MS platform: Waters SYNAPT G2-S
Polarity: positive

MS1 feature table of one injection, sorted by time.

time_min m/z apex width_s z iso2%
9.12 758.218 1.3e4 30 1 69
9.12 306.007 1.1e4 22 - -
9.12 832.237 1.1e4 30 - -
9.12 833.238 1.0e4 21 1 -
9.21 283.062 2.3e4 17 - -
9.27 270.064 1.6e5 14 - -
9.27 252.053 8.9e4 14 - -
9.27 417.244 7.2e4 14 - -
9.27 290.009 6.4e4 17 1 -
9.27 143.082 3.1e4 14 - -
9.27 510.193 3.1e4 17 - -
9.27 241.988 2.4e4 9 - -
9.27 204.032 1.6e4 14 - -
9.27 126.023 1.5e4 42 - -
9.27 201.934 1.3e4 26 - -
9.27 328.028 8.3e3 12 - -
9.35 548.149 8.5e3 16 - -
9.41 190.891 8.2e3 21 - -
9.47 363.986 5.5e5 16 1 16
9.47 243.944 1.2e5 16 - -
9.47 308.020 3.5e4 12 - -
9.47 689.007 3.3e4 17 - -
9.47 245.942 1.9e4 25 - -
9.47 168.033 9.5e3 12 - -
9.56 469.096 1.5e5 17 1 -
9.56 195.977 8.4e4 17 - -
9.56 507.051 4.4e4 22 - -
9.56 805.672 8.7e3 26 - -
9.56 762.659 8.6e3 26 - -
9.56 414.762 8.2e3 33 - -
9.70 176.876 1.2e6 33 1 19
9.70 165.967 2.7e5 12 - -
9.70 136.941 1.5e5 22 - -
9.70 234.917 9.1e4 22 - -
9.70 263.944 5.0e4 12 - -
9.70 528.848 3.7e4 22 1 -
9.70 764.737 1.8e4 22 1 -
9.70 138.939 1.8e4 26 - -
9.70 180.872 1.3e4 33 - -
9.70 486.838 1.3e4 22 - -
